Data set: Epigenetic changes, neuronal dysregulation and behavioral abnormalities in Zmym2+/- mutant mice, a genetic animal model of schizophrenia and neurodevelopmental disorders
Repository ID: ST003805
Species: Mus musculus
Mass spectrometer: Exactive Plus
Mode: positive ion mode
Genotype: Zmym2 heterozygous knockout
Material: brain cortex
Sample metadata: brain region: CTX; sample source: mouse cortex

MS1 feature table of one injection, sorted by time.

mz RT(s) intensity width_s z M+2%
626.216 488 9.9e4 5 1 42
726.588 488 1.1e5 4 - -
518.493 488 1.0e5 4 - -
807.547 488 9.6e4 4 1 -
558.486 488 6.2e5 4 1 7
536.504 489 2.6e5 4 1 -
856.513 489 6.2e5 4 1 17
806.544 489 1.8e5 3 - -
878.495 489 1.2e5 3 1 -
776.521 489 9.1e4 4 1 -
776.232 490 2.8e5 3 1 55
832.512 490 1.0e5 5 1 -
900.560 490 1.3e5 4 1 -
549.413 490 1.2e5 5 1 -
668.619 490 1.8e5 4 1 -
544.458 490 1.4e5 5 1 -
786.507 490 9.8e4 4 1 -
750.564 490 8.4e4 4 - -
828.555 490 8.4e4 5 - -
924.560 490 7.6e4 3 - -
369.352 491 1.5e5 9 1 -
441.394 492 1.4e5 9 - -
514.483 492 1.0e5 9 - -
509.504 492 3.6e5 4 1 -
680.547 492 1.8e5 5 1 -
531.487 492 7.3e4 4 - -
718.538 493 5.3e5 12 1 -
882.528 494 4.6e5 4 - -
700.573 494 1.6e5 3 1 -
746.578 494 1.1e5 4 1 -
904.509 494 8.4e4 4 - -
722.554 495 5.7e5 4 1 15
826.536 495 3.9e5 7 - -
479.408 495 2.3e5 5 1 -
784.488 495 1.8e5 5 1 -
764.565 495 5.5e5 5 1 -
742.583 495 1.7e5 5 1 -
576.497 495 1.4e5 3 1 -
806.472 495 9.3e4 5 - -
252.045 496 2.9e5 40 - -
554.514 496 9.4e4 6 - -
394.295 496 1.4e5 60 1 -
457.272 496 1.4e5 37 - -
455.410 496 1.3e5 5 - -
310.238 496 1.2e5 149 - -
807.563 496 1.1e5 6 - -
911.513 496 9.6e4 7 - -
627.215 497 1.6e5 3 1 31
626.216 497 2.4e5 3 - -
714.505 497 9.8e4 5 1 -
884.535 498 1.6e5 4 - -
905.513 498 2.7e5 3 - -
373.248 498 9.5e4 3 - -
840.534 498 5.5e5 3 1 -
717.529 498 3.3e5 2 2 -
927.497 498 1.5e5 2 1 -
870.522 498 1.0e5 5 - -
483.441 498 7.2e4 4 - -
729.020 499 6.0e5 2 1 -
623.503 499 5.0e5 3 1 -
764.592 499 3.6e5 3 - -
887.512 499 2.2e5 7 1 -
827.539 499 2.1e5 7 - -
790.490 499 1.3e5 3 - -
829.472 499 1.1e5 3 - -
759.563 499 9.8e4 11 - -
807.478 499 9.6e4 4 - -
881.485 499 8.7e4 2 - -
778.535 499 3.5e5 11 - -
906.517 499 1.8e5 3 1 -
760.489 499 1.8e5 3 1 -
786.478 499 1.3e5 4 1 60
765.442 499 1.6e5 3 2 -
835.407 499 1.1e5 4 - -
765.528 499 9.8e4 3 2 -
815.033 499 9.7e4 5 - -
850.456 499 8.4e4 4 - -
968.539 499 8.1e4 2 - -
806.918 499 3.3e5 3 2 -
792.918 499 3.0e5 3 2 -
372.746 499 1.9e5 3 - -
707.593 499 1.9e5 4 - -
734.570 499 1.7e5 2 - -
765.595 499 1.3e5 4 - -
803.911 499 1.2e5 3 2 -
274.092 499 1.2e5 4 - -
795.927 500 6.6e5 3 2 -
784.936 500 6.1e5 3 2 -
692.918 500 2.7e5 3 2 -
985.528 500 2.0e5 3 1 -
880.482 500 1.2e5 3 - -
882.454 500 1.0e5 3 - -
292.102 500 8.5e4 3 - -
814.902 500 7.6e4 2 - -
858.502 500 3.7e5 3 - -
716.227 500 2.0e5 3 - -
794.561 500 1.5e5 5 - -
767.584 500 1.1e5 3 - -
849.406 500 1.1e5 3 2 -
797.433 500 9.9e4 3 - -
718.228 500 8.8e4 3 - -
764.940 500 2.1e5 3 - -
727.038 500 1.6e5 3 - -
835.909 500 1.5e5 2 - -
776.581 500 8.6e4 6 - -
735.574 500 8.1e4 6 - -
562.519 500 7.6e4 12 1 -
766.578 501 2.7e5 3 - -
812.543 501 1.6e5 1 - -
839.530 501 1.4e5 3 - -
815.537 501 1.3e5 6 - -
428.373 501 1.0e5 10 - -
816.508 501 9.6e4 5 - -
782.464 501 9.2e4 6 - -
744.598 501 5.7e5 4 1 16
803.539 501 4.9e5 6 - -
824.555 501 4.2e5 3 1 -
830.496 501 2.5e5 3 1 -
553.423 501 2.4e5 4 1 -
868.520 501 1.6e5 3 1 -
717.229 501 1.0e5 4 - -
371.264 501 8.0e4 3 - -
638.572 501 7.5e4 29 - -
750.506 501 2.3e5 3 1 -
741.530 501 1.4e5 2 - -
752.518 501 1.3e5 6 - -
965.466 501 1.1e5 5 - -
731.539 502 3.9e5 6 - -
578.442 502 2.5e5 3 1 -
497.397 502 9.2e4 2 - -
639.496 502 1.7e5 6 - -
245.132 502 1.3e5 60 - -
903.998 502 1.1e5 2 - -
575.503 502 9.2e4 7 - -
530.478 502 8.9e4 4 - -
966.471 502 7.7e4 3 - -
369.351 502 2.8e5 6 1 -
890.574 502 1.1e5 3 - -
736.583 502 1.1e5 5 - -
900.487 502 1.0e5 2 2 -
982.456 502 9.7e4 4 - -
744.554 503 7.8e5 4 1 15
547.399 503 7.6e5 4 1 9
450.358 503 6.4e5 59 - -
569.381 503 4.1e5 5 1 -
897.480 503 3.1e5 3 1 25
760.515 503 2.1e5 4 - -
535.434 503 2.1e5 5 - -
988.475 503 2.1e5 4 1 -
492.441 503 2.0e5 4 1 -
470.420 503 1.1e5 7 - -
658.525 503 9.4e4 8 - -
506.457 503 9.2e4 4 - -
297.242 503 7.6e4 4 - -
584.452 503 7.5e4 6 - -
585.355 503 7.4e4 5 - -
456.441 503 1.1e5 7 - -
290.296 503 9.5e4 4 - -
451.361 503 1.8e5 59 - -
962.532 503 1.8e5 3 1 -
761.516 503 1.2e5 4 - -
523.472 503 1.1e5 5 - -
856.486 503 9.9e4 4 1 -
584.487 503 7.2e4 2 - -
852.552 504 6.8e5 6 - -
834.504 504 3.2e5 3 1 -
439.415 504 1.9e5 6 - -
493.423 504 1.8e5 5 - -
937.530 504 1.5e5 5 1 -
502.483 504 9.1e4 5 - -
944.540 504 7.8e4 3 - -
892.524 504 7.4e4 3 - -
961.529 504 2.4e5 3 - -
453.430 504 1.2e5 4 - -
832.486 504 1.1e5 4 - -
678.542 504 8.1e4 3 - -
853.555 504 3.9e5 5 - -
726.588 504 2.8e5 7 1 -
741.492 504 2.8e5 3 1 -
810.502 504 2.4e5 4 1 -
572.502 504 7.9e4 4 - -
785.515 505 2.4e5 5 - -
724.571 505 9.6e4 6 - -
602.513 505 8.2e4 6 - -
784.512 506 4.4e5 5 - -
793.500 506 2.3e5 4 1 -
815.477 506 1.0e5 2 - -
788.548 506 5.1e5 2 1 -
425.399 507 2.3e5 4 - -
741.525 507 8.8e4 2 - -
764.559 507 2.2e5 3 1 -
779.540 507 1.6e5 11 - -
926.575 507 1.8e5 3 - -
855.487 507 1.7e5 3 - -
833.492 507 9.9e4 4 - -
866.550 508 4.4e5 3 - -
385.754 508 2.6e5 5 - -
740.519 508 1.5e5 3 - -
751.587 508 1.0e5 1 - -
519.439 508 1.0e5 6 - -
817.510 508 9.4e4 3 - -
804.039 508 7.3e4 3 - -
791.541 508 2.0e5 2 - -
566.213 508 9.3e4 3 - -
812.490 508 1.6e5 3 - -
548.504 508 1.3e5 13 - -
876.473 508 1.2e5 2 - -
327.008 508 7.4e4 24 - -
744.047 508 4.3e5 4 - -
816.510 508 1.8e5 4 - -
881.587 508 1.6e5 3 - -
752.028 508 1.4e5 4 - -
776.581 508 1.2e5 3 - -
528.498 508 1.1e5 6 - -
649.518 508 9.9e4 6 - -
909.473 508 8.9e4 3 - -
838.536 509 7.3e5 3 - -
790.606 509 5.1e5 6 1 16
710.593 509 3.1e5 4 1 -
867.552 509 2.4e5 3 1 -
760.587 509 2.0e5 1 - -
591.379 509 1.9e5 2 2 -
712.490 509 1.0e5 4 - -
901.484 509 9.3e4 3 - -
274.092 509 8.8e4 3 - -
690.507 509 7.7e5 3 1 -
856.511 509 5.9e5 5 - -
750.584 509 4.6e5 3 - -
841.517 509 4.5e5 5 1 -
657.234 509 1.2e5 6 - -
369.336 509 1.2e5 6 - -
244.460 509 9.8e4 7 - -
400.342 509 9.1e4 6 - -
292.102 509 7.9e4 2 - -
584.489 509 7.5e4 3 - -
836.533 509 6.3e5 4 1 -
852.519 509 3.1e5 2 1 -
878.492 509 1.9e5 4 - -
879.497 509 1.8e5 3 - -
773.585 509 1.4e5 3 - -
934.010 509 1.4e5 5 - -
386.255 509 1.4e5 3 - -
723.519 509 1.3e5 2 - -
272.295 509 1.3e5 109 - -
469.425 509 1.1e5 3 - -
908.466 509 1.0e5 5 - -
610.504 509 8.5e4 13 - -
226.180 509 7.6e4 6 - -
776.522 510 1.9e5 4 1 -
414.357 510 8.1e4 33 - -
873.479 510 7.5e4 3 - -
528.426 510 7.5e4 5 - -
663.453 510 7.4e4 14 - -
733.611 510 3.3e5 6 - -
857.512 510 2.8e5 4 1 -
819.573 510 2.3e5 4 1 -
523.519 510 9.7e4 5 - -
458.384 510 8.9e4 3 - -
570.473 510 7.8e4 3 - -
696.578 510 7.5e4 3 - -
576.476 510 2.3e5 3 1 -
453.394 510 1.2e5 3 - -
846.508 510 1.0e5 3 - -
540.427 510 9.8e4 5 - -
339.289 510 9.5e4 11 - -
456.368 510 9.4e4 14 - -
484.436 510 8.4e4 2 - -
674.557 510 8.2e4 3 - -
626.499 510 7.6e4 3 - -
842.022 510 2.0e5 2 - -
753.053 511 2.5e5 4 2 -
316.285 511 7.8e4 15 - -
472.400 511 7.8e4 7 - -
778.595 511 3.4e5 3 1 20
1014.493 511 1.3e5 2 1 -
839.014 511 1.2e5 3 - -
314.277 511 1.0e5 3 - -
929.512 511 7.8e5 3 1 12
923.497 511 2.7e5 3 1 -
928.506 511 2.2e5 3 - -
775.453 511 1.3e5 2 - -
841.044 511 1.1e5 2 - -
916.590 511 9.8e4 2 - -
890.514 511 9.1e4 2 - -
749.617 511 2.8e5 3 - -
384.272 511 1.4e5 3 - -
332.316 511 9.8e4 116 - -
461.360 511 7.9e4 5 - -
528.463 511 7.5e4 2 - -
727.572 512 1.1e5 1 - -
430.389 512 1.0e5 28 - -
598.505 512 9.8e4 6 - -
926.503 512 9.1e4 2 - -
563.466 512 7.9e4 3 - -
733.503 512 2.0e5 2 - -
786.529 512 1.5e5 2 - -
767.505 512 9.5e4 2 - -
554.442 512 9.0e4 3 - -
444.368 512 7.6e4 13 - -
906.525 512 7.4e5 3 - -
706.591 512 3.2e5 4 - -
750.619 512 1.6e5 3 - -
652.514 512 8.3e4 3 - -
514.483 512 7.8e4 2 - -
488.468 512 7.5e4 3 - -
300.290 512 7.2e4 2 - -
790.563 512 2.5e5 2 - -
297.243 512 1.0e5 6 - -
738.044 512 1.0e5 2 - -
371.326 512 8.0e4 6 - -
827.511 513 4.1e5 2 - -
758.508 513 1.7e5 2 - -
430.888 513 7.3e4 9 - -
746.576 513 6.2e5 4 1 -
770.569 513 4.3e5 2 - -
762.600 513 3.9e5 3 1 -
748.534 513 1.8e5 2 2 -
721.490 513 1.5e5 1 - -
790.060 513 1.5e5 1 - -
470.385 513 1.2e5 3 - -
896.540 513 6.3e5 5 1 -
940.561 513 2.2e5 2 1 -
829.049 514 7.5e5 4 - -
781.053 514 3.2e5 3 - -
785.543 514 2.5e5 3 2 -
343.295 514 2.1e5 26 - -
793.050 514 1.6e5 2 - -
737.543 514 1.4e5 2 - -
714.509 514 2.6e5 1 - -
490.426 514 1.9e5 3 - -
524.581 514 1.3e5 17 - -
865.627 514 5.0e5 4 - -
825.543 514 2.3e5 2 - -
816.549 514 1.9e5 2 - -
288.282 514 2.0e5 2 - -
582.546 514 1.5e5 3 - -
747.516 514 1.4e5 2 - -
241.216 514 1.0e5 2 - -
857.590 515 7.2e5 4 1 -
807.674 515 5.3e5 3 - -
804.517 515 4.7e5 3 - -
802.475 515 4.6e5 4 - -
551.502 515 5.7e5 4 1 -
422.762 515 5.2e5 3 2 -
329.159 515 1.5e5 8 - -
803.474 515 2.5e5 2 - -
808.028 515 2.4e5 4 - -
285.242 515 1.6e5 7 - -
805.022 516 3.9e5 4 - -
747.603 516 3.1e5 4 - -
746.512 516 4.1e5 4 - -
762.580 516 5.9e5 4 - -
623.502 516 6.7e5 4 - -
796.525 517 5.1e5 5 1 -
880.584 517 4.3e5 3 - -
515.413 517 3.9e5 3 - -
897.540 517 3.5e5 2 - -
815.538 517 2.3e5 2 - -
531.408 517 2.3e5 2 - -
221.749 517 1.1e5 2 - -
793.052 517 5.7e5 5 - -
865.529 517 5.6e5 3 1 -
341.305 517 1.7e5 2 - -
793.018 518 2.6e5 1 - -
782.060 518 5.2e5 3 - -
838.540 518 2.5e5 2 - -
339.345 518 1.4e5 1 - -
873.544 518 6.3e5 5 - -
411.263 518 5.5e5 3 - -
816.550 518 5.5e5 5 2 -
738.504 518 3.7e5 4 - -
890.574 518 3.3e5 3 - -
613.519 518 2.6e5 2 - -
795.019 518 2.6e5 2 2 -
814.042 518 1.9e5 2 - -
806.058 519 6.5e5 5 - -
410.762 519 5.4e5 5 - -
841.626 519 6.2e5 4 - -
792.515 519 3.9e5 2 - -
548.531 519 7.2e5 4 - -
801.541 519 7.0e5 2 2 -
690.543 519 5.6e5 3 1 -
780.520 519 3.5e5 3 2 -
916.566 519 2.4e5 5 - -
304.284 519 1.8e5 7 - -
272.294 519 1.5e5 3 - -
823.530 519 2.7e5 6 - -
599.503 519 2.6e5 4 - -
864.555 520 3.5e5 3 - -
795.062 520 4.1e5 3 - -
891.534 520 3.3e5 5 - -
603.495 520 2.2e5 3 - -
793.019 520 2.1e5 1 - -
722.511 520 4.0e5 3 1 -
794.519 520 3.1e5 1 2 -
836.538 520 3.0e5 3 - -
784.483 520 2.7e5 5 - -
255.232 520 1.6e5 2 - -
339.345 521 2.0e5 6 - -
548.506 521 1.1e5 4 - -
